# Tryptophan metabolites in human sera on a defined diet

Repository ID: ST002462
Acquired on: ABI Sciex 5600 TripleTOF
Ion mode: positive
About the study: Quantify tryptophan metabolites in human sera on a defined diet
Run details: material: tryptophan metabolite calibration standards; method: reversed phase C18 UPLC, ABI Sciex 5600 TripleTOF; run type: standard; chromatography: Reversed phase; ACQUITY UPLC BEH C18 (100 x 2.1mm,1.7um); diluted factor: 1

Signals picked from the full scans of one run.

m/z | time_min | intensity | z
383.344 | 16.48 | 2.2e2 | -
371.149 | 16.48 | 2.1e2 | -
301.179 | 16.48 | 2.1e2 | -
199.117 | 16.48 | 2.1e2 | -
220.138 | 16.48 | 2.0e2 | -
139.125 | 16.48 | 1.9e2 | -
251.156 | 16.48 | 1.9e2 | -
235.197 | 16.48 | 1.8e2 | -
70.997 | 16.48 | 1.8e2 | -
234.119 | 16.48 | 1.8e2 | -
145.969 | 16.48 | 1.8e2 | -
91.062 | 16.48 | 1.8e2 | -
115.104 | 16.48 | 1.7e2 | -
367.345 | 16.48 | 1.7e2 | -
138.992 | 16.48 | 1.6e2 | -
101.973 | 16.48 | 1.6e2 | -
182.982 | 16.48 | 1.6e2 | -
267.153 | 16.48 | 1.6e2 | -
129.065 | 16.48 | 1.5e2 | -
193.144 | 16.48 | 1.5e2 | -
179.126 | 16.48 | 1.5e2 | -
125.976 | 16.48 | 1.5e2 | -
268.136 | 16.48 | 1.4e2 | -
94.073 | 16.48 | 1.4e2 | -
373.324 | 16.48 | 1.4e2 | -
158.170 | 16.48 | 1.4e2 | -
91.513 | 16.48 | 1.4e2 | -
130.977 | 16.48 | 1.4e2 | -
221.178 | 16.48 | 1.3e2 | -
253.211 | 16.48 | 1.3e2 | -
280.196 | 16.48 | 1.2e2 | -
157.100 | 16.48 | 1.2e2 | -
102.100 | 16.48 | 1.2e2 | -
51.013 | 16.48 | 1.2e2 | -
171.165 | 16.48 | 1.1e2 | -
95.093 | 16.48 | 1.1e2 | -
194.142 | 16.48 | 1.1e2 | -
121.112 | 16.48 | 1.1e2 | -
88.119 | 16.48 | 1.1e2 | -
99.958 | 16.48 | 1.0e2 | -
79.027 | 16.48 | 1.0e2 | -
293.173 | 16.48 | 1.0e2 | -
277.214 | 16.48 | 1.0e2 | -
329.311 | 16.48 | 1.0e2 | -
74.065 | 16.48 | 1.0e2 | -
405.328 | 16.48 | 1.0e2 | -
151.145 | 16.48 | 9.7e1 | -
123.067 | 16.48 | 9.6e1 | -
97.073 | 16.48 | 9.3e1 | -
249.139 | 16.48 | 9.0e1 | -
144.080 | 16.48 | 8.7e1 | -
116.154 | 16.48 | 8.6e1 | -
111.054 | 16.48 | 8.5e1 | -
155.123 | 16.48 | 8.3e1 | -
131.131 | 16.48 | 8.2e1 | -
132.078 | 16.48 | 8.1e1 | -
105.964 | 16.48 | 8.0e1 | -
189.075 | 16.48 | 7.9e1 | -
84.952 | 16.48 | 7.8e1 | -
102.964 | 16.48 | 7.7e1 | -
90.984 | 16.48 | 7.6e1 | -
79.005 | 16.48 | 7.5e1 | -
110.071 | 16.48 | 7.1e1 | -
133.041 | 16.48 | 7.0e1 | -
149.074 | 16.48 | 6.5e1 | -
119.098 | 16.48 | 6.4e1 | -
113.070 | 16.48 | 6.4e1 | -
64.010 | 16.48 | 6.1e1 | -
203.077 | 16.48 | 6.0e1 | -
171.098 | 16.56 | 1.6e2 | -
281.282 | 16.56 | 1.5e2 | -
235.160 | 16.56 | 1.2e2 | -
221.141 | 16.56 | 1.1e2 | -
285.167 | 16.56 | 1.1e2 | -
311.221 | 16.56 | 8.4e1 | -
239.155 | 16.56 | 7.9e1 | -
143.098 | 16.56 | 7.9e1 | -
265.210 | 16.56 | 6.3e1 | -
325.204 | 16.60 | 1.8e2 | -
329.200 | 16.60 | 1.6e2 | -
291.192 | 16.60 | 1.5e2 | -
309.207 | 16.60 | 1.4e2 | -
209.140 | 16.60 | 1.1e2 | -
301.113 | 16.60 | 1.1e2 | -
183.121 | 16.71 | 1.4e2 | -
327.119 | 16.71 | 1.3e2 | -
283.150 | 16.71 | 1.0e2 | -
249.213 | 16.71 | 7.7e1 | -
188.075 | 16.75 | 2.2e2 | -
306.197 | 16.75 | 1.7e2 | -
483.467 | 16.75 | 1.4e2 | -
327.237 | 16.75 | 1.4e2 | -
375.336 | 16.75 | 1.3e2 | -
445.399 | 16.75 | 1.2e2 | -
135.940 | 16.75 | 9.9e1 | -
201.096 | 16.75 | 8.5e1 | -
175.165 | 16.75 | 7.1e1 | -
177.074 | 16.75 | 6.9e1 | -
340.396 | 16.79 | 2.0e2 | -
311.186 | 16.79 | 1.9e2 | -
